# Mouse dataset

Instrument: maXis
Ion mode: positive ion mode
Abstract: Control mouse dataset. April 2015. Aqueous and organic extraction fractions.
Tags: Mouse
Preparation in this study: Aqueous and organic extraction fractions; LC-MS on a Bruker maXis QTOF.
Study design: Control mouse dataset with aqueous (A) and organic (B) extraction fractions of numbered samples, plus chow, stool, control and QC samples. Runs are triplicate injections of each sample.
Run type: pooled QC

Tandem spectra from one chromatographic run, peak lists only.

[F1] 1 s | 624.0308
622.0282/100%
540.0049/12%
477.9893/6%
558.0147/4%

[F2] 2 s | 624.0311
622.0280/100%
540.0042/14%
477.9876/6%
558.0151/4%

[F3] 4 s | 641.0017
602.0203/100%
455.9855/18%
617.9746/17%
249.9809/16%
522.0044/16%
279.9881/15%
518.0090/15%
539.0195/15%
399.2221/14%
161.8589/14%

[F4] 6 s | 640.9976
602.0193/100%
541.9969/22%
622.0380/19%
603.0179/18%
521.9954/16%
295.9819/16%
581.9781/16%
582.0161/15%
503.9344/15%
504.9803/15%

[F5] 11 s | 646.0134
644.0042/100%
445.3372/11%
372.8473/10%
401.0974/10%
605.4136/10%
417.3740/9%
494.3393/9%
496.8736/9%
452.8871/9%
112.9873/8%

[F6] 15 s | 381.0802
381.0805/100%
203.0531/59%
379.1227/36%
219.0538/13%
203.0801/11%
219.0243/10%
188.0415/10%
143.0247/10%
296.0632/10%
154.0507/8%

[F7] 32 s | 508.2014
166.0857/100%
120.0801/86%
167.0886/11%
121.0837/10%
149.0589/7%

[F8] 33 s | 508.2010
166.0854/100%
120.0801/86%
149.0578/10%
167.0886/10%
103.0527/8%
121.0824/7%
131.0502/5%

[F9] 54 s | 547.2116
188.0705/100%
205.0964/29%
189.0734/15%
146.0593/13%
144.0802/4%
159.0903/4%

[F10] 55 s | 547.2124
188.0702/100%
205.0966/33%
189.0730/14%
146.0595/13%
159.0903/5%
206.0989/4%
144.0801/4%

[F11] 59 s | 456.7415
166.0597/100%
110.0714/98%
237.1355/70%
188.0702/63%
223.1523/48%
217.0803/44%
276.1548/44%
146.0602/42%
220.1088/39%
157.1295/36%

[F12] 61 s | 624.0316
622.0283/100%
540.0065/12%
477.9880/4%

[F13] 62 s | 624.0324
622.0284/100%
540.0060/12%
477.9902/5%
558.0143/4%

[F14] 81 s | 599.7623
136.0745/100%
348.1236/31%
345.1726/25%
216.1354/22%
302.0885/21%
209.0925/20%
130.0955/20%
598.2612/20%
287.1094/19%
268.1563/18%

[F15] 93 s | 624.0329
622.0283/100%
540.0040/13%
477.9885/5%
558.0155/4%

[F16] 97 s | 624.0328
622.0289/100%
540.0044/13%
477.9869/5%
558.0164/4%

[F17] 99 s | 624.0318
622.0287/100%
540.0053/11%
477.9884/4%

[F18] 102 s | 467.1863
467.1903/100%
175.1202/29%
187.1066/27%
192.0799/27%
187.0742/26%
349.1453/26%
213.0867/23%
155.1174/23%
167.0912/23%
159.0744/22%

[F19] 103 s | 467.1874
467.1864/100%
199.0696/26%
129.1040/21%
287.1251/20%
449.1652/18%
305.1363/18%
120.0788/17%
208.0664/17%
141.0688/15%
136.0739/15%

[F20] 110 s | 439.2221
110.0703/100%
215.1378/58%
162.1027/46%
199.1066/41%
221.1003/38%
356.1399/38%
354.1725/36%
227.1010/27%
354.6690/25%
143.1192/23%

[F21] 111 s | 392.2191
244.1645/100%
149.0209/48%
129.1019/33%
184.0730/31%
251.1497/29%
345.2072/29%
159.0918/29%
320.9695/27%
311.1663/26%
147.1130/26%

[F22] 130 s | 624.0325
622.0285/100%
540.0052/11%
558.0148/5%
477.9889/5%

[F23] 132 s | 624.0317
622.0282/100%
540.0052/11%
477.9876/4%
558.0135/4%

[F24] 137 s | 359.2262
183.1125/100%
200.1384/49%
182.1284/44%
156.0770/34%
110.0677/28%
210.1241/25%
193.0989/23%
138.0895/22%
143.0826/22%
159.0792/22%

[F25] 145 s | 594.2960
573.2954/100%
574.2997/36%
270.1075/31%
113.0678/28%
298.1012/28%
399.1509/27%
201.1220/27%
187.0676/26%
498.2151/25%
330.1645/23%

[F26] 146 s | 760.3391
213.0874/100%
760.3364/85%
129.0995/76%
185.0909/55%
249.1059/48%
326.1684/36%
654.3016/36%
230.1499/35%
196.0568/34%
454.2299/31%

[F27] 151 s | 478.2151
110.0702/100%
129.1011/98%
157.0963/68%
279.1323/40%
136.0777/38%
292.1413/37%
155.0824/36%
230.0774/35%
367.1271/31%
101.0726/31%

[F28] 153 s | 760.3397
213.0864/100%
760.3434/78%
129.1015/59%
326.1708/43%
185.0917/40%
230.1479/39%
377.1995/34%
454.2253/20%
183.1472/19%
343.2010/19%

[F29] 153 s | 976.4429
976.4421/100%
532.2210/14%
343.2024/12%
458.2310/11%
276.1377/9%
255.1485/8%
533.2202/8%
346.1210/7%
273.1641/6%
445.1913/5%

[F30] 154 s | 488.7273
120.0803/100%
255.1450/36%
343.2072/29%
177.1017/13%
458.2333/13%
175.1182/13%
272.1698/12%
288.0817/10%
276.1327/10%
121.0828/9%

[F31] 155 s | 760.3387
213.0858/100%
760.3369/87%
129.1008/52%
326.1682/49%
185.0921/47%
377.1983/39%
249.1061/28%
454.2256/26%
343.1973/25%
751.3287/24%

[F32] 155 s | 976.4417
976.4380/100%
343.2108/15%
532.2241/14%
533.2303/10%
112.0837/7%
301.1248/6%
446.1145/6%
629.4316/5%
458.2397/5%
973.4841/5%

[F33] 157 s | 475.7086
120.0784/100%
197.1268/59%
130.0815/53%
169.1320/45%
129.1013/40%
262.1394/37%
147.1091/33%
157.0986/30%
173.1307/30%
247.1473/30%

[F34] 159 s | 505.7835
129.1027/100%
136.0739/98%
127.0842/94%
283.1416/89%
155.0813/88%
426.2373/77%
169.0988/74%
240.1357/71%
130.0859/69%
298.1764/68%

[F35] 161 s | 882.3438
476.1971/100%
882.3467/82%
227.1016/39%
477.1985/39%
633.2358/36%
199.1063/30%
235.1051/29%
207.1104/29%
777.3014/27%
440.1767/27%

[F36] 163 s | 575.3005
185.1635/100%
234.1431/34%
488.1650/33%
213.1553/33%
333.2085/29%
215.1001/28%
217.0798/25%
199.1053/24%
506.1670/24%
129.1018/24%

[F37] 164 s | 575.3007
185.1646/100%
213.1599/29%
234.1461/26%
488.1628/25%
189.0889/24%
217.0847/24%
199.0713/23%
333.2124/22%
197.1260/18%
129.1027/17%

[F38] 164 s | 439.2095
156.0762/100%
110.0699/83%
120.0797/81%
169.0959/78%
225.0966/57%
344.1451/46%
362.1554/46%
141.1013/35%
255.1423/27%
235.1133/26%

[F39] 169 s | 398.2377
199.1784/100%
175.1174/92%
141.1005/83%
199.1058/83%
227.1033/66%
129.1009/50%
169.0934/50%
116.0692/49%
173.1282/39%
201.1225/37%

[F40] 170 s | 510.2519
203.0651/100%
157.0626/82%
185.1627/74%
260.0865/66%
182.0813/61%
175.0709/56%
240.1335/52%
327.1656/51%
129.1010/50%
165.0560/49%

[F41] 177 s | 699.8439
229.1542/100%
699.8454/45%
230.1583/20%
129.1005/19%
300.1184/12%
242.1773/10%
102.0576/9%
110.0692/8%
640.2708/7%
522.2244/7%

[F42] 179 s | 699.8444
229.1534/100%
699.8406/41%
129.1008/34%
230.1590/19%
110.0697/15%
161.0876/14%
252.1076/12%
640.2604/12%
183.1508/11%
189.0896/11%

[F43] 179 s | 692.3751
342.1283/100%
240.1346/56%
169.0964/49%
241.0795/40%
187.1043/39%
141.1009/32%
259.0954/24%
413.1725/23%
360.1391/23%
213.0862/23%

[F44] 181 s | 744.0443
744.0443/100%
231.0970/76%
203.1022/70%
185.0932/37%
129.1024/30%
594.8069/29%
742.3171/25%
456.2114/24%
533.2456/24%
212.1055/23%

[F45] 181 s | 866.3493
460.2042/100%
866.3488/58%
461.2055/31%
227.1008/29%
690.2509/16%
235.1084/14%
371.1517/13%
407.1567/13%
442.1901/13%
462.2032/12%

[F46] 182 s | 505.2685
129.1030/100%
187.1433/62%
201.1223/53%
193.1309/53%
157.0952/51%
195.0774/49%
130.0844/48%
221.1281/44%
183.1441/44%
185.1255/42%

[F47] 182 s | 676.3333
203.1013/100%
129.1013/70%
231.0973/46%
456.2113/41%
240.1325/38%
230.1131/33%
258.1071/32%
442.2291/29%
313.1870/27%
185.0923/27%

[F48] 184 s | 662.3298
129.1019/100%
325.1855/90%
388.1038/79%
266.1466/76%
308.1600/72%
183.1500/67%
258.1109/58%
157.0990/54%
195.0750/54%
313.1882/49%

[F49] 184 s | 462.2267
136.0747/100%
301.0671/100%
120.0814/99%
110.0707/94%
225.0959/70%
186.1220/59%
227.1131/59%
362.1549/53%
129.1019/52%
147.0761/47%

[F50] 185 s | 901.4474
901.4464/100%
824.4082/67%
823.9092/67%
203.1029/45%
823.4091/43%
129.1016/35%
231.0936/35%
155.0824/33%
344.1469/33%
899.4462/29%

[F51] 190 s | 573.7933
129.1015/100%
258.1444/67%
240.1297/47%
146.0630/42%
174.0573/40%
147.1125/38%
244.1286/38%
104.0503/37%
215.1391/36%
357.1772/34%

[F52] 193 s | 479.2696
171.1108/100%
175.1178/92%
120.0791/84%
129.1022/80%
187.1441/77%
215.1370/71%
226.1160/62%
229.1219/55%
136.0748/55%
155.0814/51%

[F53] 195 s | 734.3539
608.3089/100%
415.1407/95%
617.2778/84%
504.1925/83%
734.3534/72%
486.1812/69%
268.0914/53%
599.2622/52%
379.1266/52%
314.0982/45%

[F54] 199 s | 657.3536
129.1013/100%
215.1400/73%
201.1231/69%
302.1484/64%
255.0660/58%
169.1320/51%
341.2128/48%
205.0956/47%
357.2160/43%
199.1061/42%

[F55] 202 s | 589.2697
157.1326/100%
185.1278/55%
185.1632/18%
201.1238/11%
186.1304/10%
129.1019/10%
231.0958/9%
250.1190/8%
200.1396/7%
272.1693/7%

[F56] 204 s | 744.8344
744.8379/100%
316.1122/71%
129.1015/40%
255.0641/37%
314.1703/34%
248.1501/33%
259.0978/33%
387.1468/31%
349.2079/29%
288.1128/27%

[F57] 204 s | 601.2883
201.1217/100%
442.2776/40%
425.2441/21%
202.1251/20%
229.1167/19%
173.0904/19%
271.1396/19%
215.1398/17%
228.1342/16%
243.1362/15%

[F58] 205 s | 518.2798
120.0828/100%
159.0754/93%
243.1301/79%
475.1199/78%
272.1608/75%
129.1041/60%
175.0879/60%
247.1254/54%
171.1091/53%
136.0742/51%

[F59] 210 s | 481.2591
481.2608/100%
120.0785/11%
235.1078/8%
129.1013/8%
110.0711/7%
102.0519/5%
215.1394/5%
173.1299/5%
252.1445/5%
155.0817/5%

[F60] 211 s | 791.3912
578.2796/100%
211.1442/47%
374.2093/39%
579.2800/35%
183.1492/35%
186.1232/32%
368.1444/28%
214.1183/22%
791.3929/20%
311.1688/19%

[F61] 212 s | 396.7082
143.1162/100%
186.1238/80%
171.1117/70%
129.1023/50%
285.1542/49%
278.1529/44%
147.1128/39%
130.0855/38%
104.0520/37%
214.1146/26%

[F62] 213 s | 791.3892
578.2810/100%
368.1461/56%
374.2086/49%
579.2801/49%
183.1489/47%
293.1104/46%
504.2514/44%
214.1163/41%
186.1229/40%
102.0536/39%

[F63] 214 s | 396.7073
143.1174/100%
147.1100/59%
129.1021/51%
285.1513/51%
201.1196/49%
110.0698/46%
278.1501/46%
136.0744/44%
171.1110/44%
186.1281/41%

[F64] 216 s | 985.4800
770.4133/100%
769.4044/96%
985.4797/81%
653.3135/44%
324.1533/35%
437.2515/35%
410.2611/31%
654.3307/27%
635.2986/24%
522.2162/22%

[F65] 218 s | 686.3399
183.1488/100%
458.2622/100%
171.1122/100%
200.1401/73%
156.0732/71%
622.0229/69%
339.2005/67%
260.1188/60%
129.1004/57%
328.1682/54%

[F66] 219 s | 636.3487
200.1374/100%
183.1116/81%
182.1275/49%
110.0691/40%
136.0774/39%
217.0798/39%
627.3472/36%
446.2328/35%
181.0975/32%
169.0963/31%

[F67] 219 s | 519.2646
217.0798/100%
181.0579/78%
183.1486/75%
110.0684/56%
130.0479/56%
136.0772/55%
120.0792/54%
102.0532/52%
187.1047/49%
115.0864/48%

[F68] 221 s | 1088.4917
1088.4896/100%
732.3210/14%
886.3690/10%
733.3371/9%
244.1326/8%
1000.4442/7%
344.1271/7%
454.2209/7%
530.1891/7%
226.1208/7%

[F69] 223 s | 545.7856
129.1014/100%
110.0695/81%
267.1078/73%
159.0899/65%
244.1646/58%
341.2182/55%
136.0754/48%
237.1260/40%
120.0784/34%
185.1618/33%

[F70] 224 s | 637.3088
129.1015/100%
226.1169/44%
213.0849/35%
637.3097/33%
244.1293/26%
215.1390/22%
201.0881/22%
362.2369/22%
234.1432/19%
102.0540/18%

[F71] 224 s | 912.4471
316.1131/100%
387.1503/92%
912.4462/66%
388.1513/28%
317.1146/28%
227.0637/27%
486.2159/25%
245.0774/23%
288.1188/20%
260.1928/18%

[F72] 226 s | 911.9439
387.1504/100%
911.9415/89%
316.1131/78%
317.1152/44%
245.0709/41%
227.0667/39%
227.0993/37%
288.1213/36%
539.2344/33%
260.1954/32%

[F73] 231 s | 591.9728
159.1116/100%
136.0747/62%
301.1873/62%
120.0787/49%
242.1461/42%
129.1019/39%
187.1053/39%
244.1649/36%
271.0638/30%
147.1126/27%

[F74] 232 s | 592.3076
159.1118/100%
271.0571/88%
136.0752/44%
301.1835/43%
201.1241/39%
187.1084/38%
120.0821/36%
215.1390/31%
130.0826/31%
173.1305/29%

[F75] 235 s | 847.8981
847.9000/100%
129.1021/82%
226.1187/39%
244.1282/33%
544.2084/25%
262.1398/18%
844.5049/18%
845.5056/17%
147.1132/16%
666.3521/15%

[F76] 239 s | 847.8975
129.1019/100%
847.8923/61%
271.0598/35%
226.1160/33%
244.1287/25%
255.0642/22%
537.2896/20%
845.3799/19%
846.3801/18%
318.1131/17%

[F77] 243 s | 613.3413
212.1007/100%
585.3196/100%
189.1227/98%
215.1404/76%
129.1007/70%
187.1032/61%
118.0854/59%
299.1695/58%
120.0805/57%
101.0695/57%

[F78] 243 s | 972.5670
972.5656/100%
468.2375/15%
283.1418/13%
672.3395/13%
411.2332/12%
710.3925/12%
747.7144/12%
186.0779/12%
700.3302/12%
969.9948/12%

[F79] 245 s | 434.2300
271.0588/100%
272.0613/22%
120.0810/12%
110.0714/11%
183.1467/9%
147.0452/8%
156.0746/8%
155.0811/8%
204.1036/7%
175.1182/7%

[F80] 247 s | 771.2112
207.0642/100%
255.0659/39%
175.0374/24%
301.0685/19%
369.1156/18%
208.0669/18%
651.1731/17%
215.1366/13%
256.0678/13%
353.0288/13%

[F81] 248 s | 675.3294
129.1009/100%
120.0797/74%
226.1180/67%
215.1358/64%
263.1006/61%
213.0845/45%
255.0642/41%
155.0789/40%
175.1168/36%
171.0761/35%

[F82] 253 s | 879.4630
183.1486/100%
740.8875/81%
741.3929/63%
249.1576/56%
211.1440/41%
741.8921/41%
136.0726/40%
879.4570/35%
585.3610/31%
277.1540/31%

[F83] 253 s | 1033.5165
435.1888/100%
415.2156/37%
436.1896/33%
599.3348/33%
506.2253/33%
331.0800/31%
600.3359/28%
1033.5217/26%
417.1802/18%
486.2521/18%

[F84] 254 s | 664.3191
214.1170/100%
416.1945/93%
186.1239/92%
189.0704/71%
228.1342/57%
622.0330/56%
285.1541/53%
243.1191/49%
203.1195/49%
515.2589/45%

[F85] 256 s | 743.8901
233.1475/100%
216.0984/99%
330.1654/87%
658.3726/79%
329.1802/61%
426.2333/54%
243.1111/51%
187.1443/45%
228.1368/42%
188.1036/38%

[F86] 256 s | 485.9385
136.0746/100%
173.1279/92%
201.1239/89%
294.1674/65%
175.1209/63%
129.0994/62%
187.1074/54%
110.0705/52%
199.1804/51%
263.1383/50%

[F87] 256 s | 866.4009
866.4012/100%
120.0802/32%
516.2248/29%
333.1917/24%
491.2527/20%
516.2100/20%
320.1161/17%
490.1875/15%
376.1506/14%
534.2106/14%

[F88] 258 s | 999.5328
999.5300/100%
767.3915/54%
159.0908/50%
234.1435/49%
630.2500/46%
387.1493/44%
880.4767/42%
274.1051/39%
420.2173/36%
438.2393/36%

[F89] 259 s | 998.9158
274.1029/100%
387.1478/92%
159.0895/65%
129.0999/58%
630.2480/46%
254.1107/40%
234.1434/37%
201.0867/32%
420.2198/27%
805.8341/26%

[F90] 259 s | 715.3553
136.0744/100%
247.1071/39%
253.1173/35%
286.1382/34%
157.0969/32%
227.1755/31%
228.1332/29%
169.0970/28%
231.0984/26%
355.1631/26%

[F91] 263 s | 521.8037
120.0812/100%
173.1261/43%
185.0893/42%
129.1003/41%
363.2173/40%
110.0698/40%
143.1165/30%
363.7184/28%
201.1224/28%
159.0918/27%

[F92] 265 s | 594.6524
166.0593/100%
129.1012/98%
237.1345/98%
110.0693/68%
204.1331/60%
159.0915/55%
220.1040/40%
251.1519/40%
390.2125/39%
350.2184/37%

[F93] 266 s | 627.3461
212.1015/100%
297.1894/97%
325.1841/94%
226.1173/87%
169.0954/64%
198.1223/62%
199.1071/62%
624.0325/59%
159.0905/59%
129.1001/56%

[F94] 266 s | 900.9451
229.1537/100%
373.2082/24%
260.1217/22%
345.2084/21%
242.1118/18%
230.1560/17%
900.9527/16%
472.2783/15%
207.0685/13%
786.8786/13%

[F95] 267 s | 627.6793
297.1879/100%
325.1878/92%
226.1202/73%
212.1008/68%
205.0968/67%
120.0793/62%
171.1121/55%
201.1246/54%
199.1085/54%
262.1192/52%

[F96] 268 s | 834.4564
521.2595/100%
227.1005/50%
340.1856/41%
522.2563/37%
295.1630/26%
832.4033/26%
834.4628/25%
201.1177/24%
386.1999/22%
129.1022/20%

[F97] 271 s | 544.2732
229.1521/100%
191.1157/87%
110.0709/82%
246.1238/80%
414.2701/79%
146.0571/78%
129.1022/76%
120.0800/69%
159.0920/61%
115.0509/60%

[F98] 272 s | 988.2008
456.2779/100%
246.1432/42%
211.1436/39%
551.3627/36%
226.1169/34%
147.0743/32%
355.1695/29%
457.2994/29%
985.9877/26%
986.4667/23%

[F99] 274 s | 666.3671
201.1236/100%
622.0291/89%
129.1002/84%
371.2240/60%
226.1185/55%
173.1265/50%
212.1033/49%
427.1986/49%
623.0279/45%
120.0793/45%

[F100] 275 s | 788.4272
272.1611/100%
517.2755/70%
242.1491/64%
419.2298/61%
788.4221/50%
370.2053/48%
489.2832/42%
271.0619/36%
518.2745/35%
259.1776/28%

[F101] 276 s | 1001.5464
1001.5445/100%
658.3751/85%
271.0592/85%
655.3556/59%
641.3488/58%
312.1886/51%
870.4510/44%
231.0993/43%
344.1766/43%
659.3906/42%

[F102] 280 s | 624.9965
622.0286/100%
623.0305/30%
540.0043/14%
477.9886/6%

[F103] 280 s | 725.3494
284.1245/100%
213.0840/24%
397.2060/23%
249.1592/15%
329.1482/15%
369.2150/15%
185.0917/14%
136.0784/13%
228.1358/13%
120.0807/11%

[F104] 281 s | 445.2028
445.2046/100%
333.0796/38%
269.0812/26%
235.1113/15%
120.0786/15%
335.0885/11%
129.1008/11%
285.0793/10%
97.0298/8%
334.0793/8%

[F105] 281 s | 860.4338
577.7838/100%
487.2457/100%
578.3010/63%
415.1787/58%
271.0610/53%
578.8027/44%
218.1463/43%
209.0985/43%
213.0827/41%
226.1556/41%

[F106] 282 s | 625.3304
622.0282/100%
623.0294/39%
540.0066/14%
558.0157/6%
541.0090/5%
475.9921/5%
477.9872/5%
455.9873/5%
415.9713/4%

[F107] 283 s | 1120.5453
628.3255/100%
1120.5570/54%
497.2315/41%
380.1426/36%
398.1663/34%
629.3301/28%
989.4410/27%
742.4142/25%
741.4235/24%
498.2248/23%

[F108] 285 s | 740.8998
300.1547/100%
171.1122/83%
217.1197/74%
387.2652/68%
301.1584/58%
571.3842/56%
201.1190/54%
159.0774/52%
350.1341/52%
740.8982/51%

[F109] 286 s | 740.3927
217.1182/100%
171.1109/59%
593.2769/46%
136.0764/43%
298.1746/42%
211.1441/40%
230.1173/40%
175.1176/38%
173.1268/35%
214.1575/35%

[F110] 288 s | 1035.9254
572.2160/100%
501.1801/93%
388.0951/81%
643.2553/75%
1035.9326/48%
573.2206/45%
756.3455/43%
644.2596/43%
473.1885/42%
502.1835/23%

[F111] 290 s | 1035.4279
501.1809/100%
572.2209/96%
643.2559/57%
388.0974/51%
573.2225/37%
217.1218/29%
644.2505/27%
231.0589/26%
1033.8011/25%
1035.4204/24%

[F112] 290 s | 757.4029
754.4101/100%
755.4086/93%
346.1043/64%
289.0811/41%
155.0831/37%
136.0759/30%
478.7673/28%
214.1137/26%
459.1894/23%
258.1481/22%

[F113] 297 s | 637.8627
227.1740/100%
199.1795/87%
326.2432/52%
213.1593/23%
136.0724/23%
159.0881/17%
387.2037/16%
185.1651/15%
199.1434/14%
426.2144/13%

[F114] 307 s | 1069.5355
997.4877/100%
998.4995/66%
500.2113/52%
518.2238/52%
538.2794/44%
999.4843/43%
536.2320/36%
1015.5015/32%
979.4744/30%
812.3738/28%

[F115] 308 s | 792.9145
480.2780/100%
462.2654/67%
500.2101/62%
126.0219/53%
518.2237/48%
538.2779/45%
337.2534/37%
536.2327/34%
463.2701/31%
208.0641/30%

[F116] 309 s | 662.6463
230.1129/100%
119.0790/91%
314.1353/68%
431.2364/66%
225.0982/49%
136.0737/46%
171.1116/44%
120.0792/43%
197.1081/42%
195.0761/42%

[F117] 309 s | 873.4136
501.1796/100%
388.0955/97%
572.2196/80%
643.2552/63%
573.2222/48%
473.1838/35%
644.2635/30%
360.1003/21%
481.2778/21%
480.2740/20%

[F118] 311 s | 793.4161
480.2726/100%
462.2628/64%
500.2150/58%
538.2816/56%
126.0209/52%
536.2444/44%
518.2216/36%
481.2788/34%
502.2634/33%
337.2517/33%
